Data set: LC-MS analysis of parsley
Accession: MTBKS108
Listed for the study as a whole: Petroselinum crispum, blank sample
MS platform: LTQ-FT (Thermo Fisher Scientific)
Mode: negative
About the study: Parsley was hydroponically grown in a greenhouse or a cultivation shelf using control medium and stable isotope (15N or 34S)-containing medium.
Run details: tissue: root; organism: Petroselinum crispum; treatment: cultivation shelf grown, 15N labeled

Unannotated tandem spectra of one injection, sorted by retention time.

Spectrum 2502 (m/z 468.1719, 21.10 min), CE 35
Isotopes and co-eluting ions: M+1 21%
424.487/40  422.275/84  296.996/100  291.135/26

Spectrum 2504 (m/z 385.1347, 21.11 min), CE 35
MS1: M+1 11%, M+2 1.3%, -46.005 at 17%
339.185/100

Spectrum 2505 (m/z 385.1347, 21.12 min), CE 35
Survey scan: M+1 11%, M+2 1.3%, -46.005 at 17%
340.151/100  339.110/8  297.999/4

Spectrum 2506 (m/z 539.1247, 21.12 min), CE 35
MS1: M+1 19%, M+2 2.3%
504.354/20  496.517/11  494.079/97  480.150/9  467.487/4  464.421/10  449.848/15  430.065/8  427.755/6  420.232/7  410.314/41  409.377/20  383.403/4  378.281/2  377.176/5  368.163/5  365.293/6  363.276/11  351.178/14  350.046/13  348.973/26  297.216/6  290.314/4  277.194/4  260.931/4  200.046/55  199.009/100  154.909/28

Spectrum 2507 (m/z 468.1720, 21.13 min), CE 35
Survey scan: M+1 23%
443.002/94  420.377/100  384.384/11  344.170/30  245.030/24

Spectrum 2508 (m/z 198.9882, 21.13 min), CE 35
154.886/100

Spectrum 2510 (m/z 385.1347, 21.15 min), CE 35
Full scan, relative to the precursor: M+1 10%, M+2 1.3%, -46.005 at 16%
339.177/100

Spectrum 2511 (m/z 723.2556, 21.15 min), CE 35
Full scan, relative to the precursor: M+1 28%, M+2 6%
705.026/3  703.409/52  591.353/4  515.384/3  383.215/100

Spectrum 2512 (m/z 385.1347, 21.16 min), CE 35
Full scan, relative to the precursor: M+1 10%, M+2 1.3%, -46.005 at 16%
340.225/100  339.248/10  298.045/4

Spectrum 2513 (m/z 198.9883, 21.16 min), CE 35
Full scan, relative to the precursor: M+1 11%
154.927/100

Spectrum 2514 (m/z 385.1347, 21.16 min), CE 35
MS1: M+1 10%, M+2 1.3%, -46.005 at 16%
341.201/100  339.284/4  299.138/6  224.999/3  196.989/2  153.041/3

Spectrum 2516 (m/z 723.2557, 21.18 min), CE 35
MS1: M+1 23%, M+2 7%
703.405/44  592.408/3  485.389/3  383.155/100

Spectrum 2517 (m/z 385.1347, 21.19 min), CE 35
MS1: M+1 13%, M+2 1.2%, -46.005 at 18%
340.207/100  339.389/12  297.996/5

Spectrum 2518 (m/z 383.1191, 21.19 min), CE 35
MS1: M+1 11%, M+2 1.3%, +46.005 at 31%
365.200/46  347.090/5  341.260/5  340.059/3  339.053/63  323.194/30  321.217/18  296.138/6  294.973/100  265.165/4  249.055/3  247.100/5  207.067/49  174.954/15  161.030/11  157.026/10  128.995/4  112.982/17

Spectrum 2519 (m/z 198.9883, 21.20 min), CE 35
154.874/100

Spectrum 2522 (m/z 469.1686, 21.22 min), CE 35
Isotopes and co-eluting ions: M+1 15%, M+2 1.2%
339.217/100

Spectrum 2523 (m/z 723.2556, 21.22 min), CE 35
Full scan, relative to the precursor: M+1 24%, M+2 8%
703.436/100  677.228/4  531.108/3  383.220/96

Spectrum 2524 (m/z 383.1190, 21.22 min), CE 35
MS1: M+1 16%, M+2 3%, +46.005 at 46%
365.142/31  347.075/2  340.170/2  339.061/57  323.233/31  321.130/9  294.972/100  265.269/4  246.988/4  207.067/33  175.053/19  161.027/5  156.985/8  129.038/3  113.034/17

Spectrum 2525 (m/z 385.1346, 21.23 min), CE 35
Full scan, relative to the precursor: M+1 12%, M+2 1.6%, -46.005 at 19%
341.079/100  339.278/5  299.110/6  153.081/2

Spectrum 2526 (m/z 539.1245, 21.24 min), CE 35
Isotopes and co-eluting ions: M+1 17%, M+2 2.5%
521.315/11  503.332/16  497.500/16  495.303/63  430.995/7  430.029/18  413.272/13  392.909/5  367.394/9  350.858/25  317.144/6  217.169/7  199.065/100  154.984/14

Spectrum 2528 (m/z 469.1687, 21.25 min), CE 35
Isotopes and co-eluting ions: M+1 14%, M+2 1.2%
385.246/2  339.227/100

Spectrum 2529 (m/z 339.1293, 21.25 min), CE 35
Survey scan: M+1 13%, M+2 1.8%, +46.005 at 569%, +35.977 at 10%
293.172/2  233.091/2  207.093/100  160.969/6  100.944/2

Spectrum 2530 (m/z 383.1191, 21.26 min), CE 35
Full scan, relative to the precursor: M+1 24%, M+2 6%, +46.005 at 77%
365.170/27  340.097/5  339.081/76  323.122/15  321.124/4  305.342/4  296.072/9  295.077/100  247.194/2  207.085/27  175.024/8  161.132/4  156.926/6  137.046/2  113.031/12

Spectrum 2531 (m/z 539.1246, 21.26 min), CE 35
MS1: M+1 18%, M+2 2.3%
523.372/11  522.439/3  512.616/9  497.097/17  495.371/8  475.382/9  455.445/5  452.111/3  451.188/2  419.359/8  411.421/2  352.221/5  315.181/3  272.909/2  272.052/8  268.204/3  198.859/100  154.909/11

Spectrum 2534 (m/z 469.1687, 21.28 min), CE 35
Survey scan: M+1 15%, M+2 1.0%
339.286/100

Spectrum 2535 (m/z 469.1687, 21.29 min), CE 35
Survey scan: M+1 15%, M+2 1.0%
451.219/3  340.146/2  339.185/100

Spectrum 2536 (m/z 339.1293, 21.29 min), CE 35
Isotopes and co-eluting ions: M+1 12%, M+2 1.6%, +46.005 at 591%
233.161/2  207.050/100  161.041/6

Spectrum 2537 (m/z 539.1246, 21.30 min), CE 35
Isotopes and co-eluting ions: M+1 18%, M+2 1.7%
523.274/8  522.523/12  503.521/7  497.247/8  494.861/13  477.561/3  409.254/4  351.111/11  297.078/6  199.060/100  157.160/2  154.965/16

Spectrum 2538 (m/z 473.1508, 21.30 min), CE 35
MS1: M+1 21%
455.228/5  453.252/59  437.174/4  429.018/3  427.295/7  383.416/11  343.240/49  342.290/100  341.221/77  339.246/2  337.240/2  309.318/4  303.710/4  179.959/4  179.044/2

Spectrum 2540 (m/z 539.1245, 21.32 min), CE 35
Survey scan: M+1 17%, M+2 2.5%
521.385/19  503.313/5  493.286/100  479.369/6  409.236/11  408.170/3  389.182/6  198.892/79  154.875/12

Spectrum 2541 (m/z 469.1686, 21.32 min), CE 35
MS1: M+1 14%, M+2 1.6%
340.862/33  339.252/100

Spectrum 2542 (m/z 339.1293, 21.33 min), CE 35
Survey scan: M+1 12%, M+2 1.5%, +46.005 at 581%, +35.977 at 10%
293.168/2  207.049/100  161.026/8  112.951/2

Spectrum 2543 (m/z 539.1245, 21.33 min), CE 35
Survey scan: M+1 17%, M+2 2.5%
523.274/3  509.033/4  494.952/18  468.979/3  453.231/4  451.234/4  402.918/4  363.178/9  333.043/7  257.792/5  200.813/4  199.035/100  155.045/11

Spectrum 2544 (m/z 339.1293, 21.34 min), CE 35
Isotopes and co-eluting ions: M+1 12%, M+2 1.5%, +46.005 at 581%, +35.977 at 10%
208.066/15  207.044/100  161.065/8  100.991/2

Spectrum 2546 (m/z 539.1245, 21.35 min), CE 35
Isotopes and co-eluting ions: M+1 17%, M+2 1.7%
503.144/2  501.293/3  495.696/4  495.090/12  493.356/39  409.288/14  393.330/3  367.224/7  365.123/9  347.261/2  339.216/3  305.231/5  301.359/4  198.977/100  172.849/3  154.979/17

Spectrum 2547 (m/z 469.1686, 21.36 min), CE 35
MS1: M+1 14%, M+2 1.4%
461.251/7  425.153/15  393.247/13  341.146/5  340.169/32  339.081/100  282.865/4

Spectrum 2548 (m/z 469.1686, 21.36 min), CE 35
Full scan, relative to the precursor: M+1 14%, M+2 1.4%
425.139/3  341.210/100  340.273/32  339.121/19

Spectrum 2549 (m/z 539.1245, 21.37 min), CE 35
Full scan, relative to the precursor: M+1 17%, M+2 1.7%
523.238/15  481.225/8  475.366/3  471.065/2  451.117/4  409.658/4  272.971/5  201.006/5  198.912/100  154.882/6

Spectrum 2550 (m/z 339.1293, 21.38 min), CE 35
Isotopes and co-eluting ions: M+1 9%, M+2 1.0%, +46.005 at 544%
208.133/10  207.070/100  160.996/7

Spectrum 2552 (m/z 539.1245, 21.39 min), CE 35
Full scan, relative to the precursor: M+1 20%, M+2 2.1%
503.146/11  495.224/2  493.356/47  464.183/7  409.382/50  403.326/6  388.329/2  387.270/2  340.265/6  288.051/4  198.910/100  191.226/6  155.117/10

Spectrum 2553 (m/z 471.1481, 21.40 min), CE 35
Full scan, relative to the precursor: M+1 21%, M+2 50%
425.016/6  387.190/2  341.203/100  339.223/9

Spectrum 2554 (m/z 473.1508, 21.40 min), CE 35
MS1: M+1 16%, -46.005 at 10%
456.096/7  455.286/53  453.227/72  443.225/9  426.932/18  401.137/16  388.972/11  387.072/8  383.383/71  381.208/17  371.206/5  359.131/8  343.114/38  342.239/65  341.166/100  340.236/2  339.135/11  309.875/6  273.184/16  234.825/6  220.943/3  133.143/8

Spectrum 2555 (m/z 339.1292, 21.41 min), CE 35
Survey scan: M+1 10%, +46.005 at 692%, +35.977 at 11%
293.138/2  208.120/11  207.076/100  160.969/7

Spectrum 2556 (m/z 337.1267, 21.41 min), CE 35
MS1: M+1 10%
319.156/48  317.233/10  294.181/4  293.079/56  292.109/10  291.214/77  277.147/98  248.728/12  245.018/100  227.098/7  207.214/3  176.968/12  129.142/81

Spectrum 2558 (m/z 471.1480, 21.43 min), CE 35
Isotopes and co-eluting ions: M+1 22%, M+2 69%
452.901/3  424.975/7  341.179/100  340.164/18  339.153/13

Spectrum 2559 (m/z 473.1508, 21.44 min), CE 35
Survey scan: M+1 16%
455.273/66  454.229/4  453.222/34  427.057/38  407.367/10  401.290/13  386.234/8  383.272/62  381.338/15  377.205/7  343.154/73  342.137/100  341.007/20  339.037/2  321.242/6  309.819/6  220.980/5  179.159/3  173.200/9

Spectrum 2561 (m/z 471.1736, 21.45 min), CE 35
452.933/3  425.378/4  424.767/7  387.126/4  341.148/100  340.239/20  339.244/9

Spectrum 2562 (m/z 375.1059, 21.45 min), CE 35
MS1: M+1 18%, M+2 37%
357.152/2  339.161/100  287.129/4  162.972/4

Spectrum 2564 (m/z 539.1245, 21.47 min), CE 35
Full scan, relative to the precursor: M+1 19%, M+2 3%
531.190/29  521.949/15  504.199/5  494.003/55  477.307/5  467.345/5  466.184/16  456.118/10  450.160/37  429.527/9  420.394/9  410.256/16  409.288/17  359.439/6  313.221/19  291.786/3  273.162/2  253.824/17  245.012/10  199.898/50  199.080/100  156.065/6

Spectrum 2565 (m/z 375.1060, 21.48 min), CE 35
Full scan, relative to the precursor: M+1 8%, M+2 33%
339.180/100

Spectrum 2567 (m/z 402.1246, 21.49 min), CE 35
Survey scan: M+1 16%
382.247/13  357.821/40  357.030/33  356.097/100  339.879/31  315.053/39  314.015/36  296.195/43
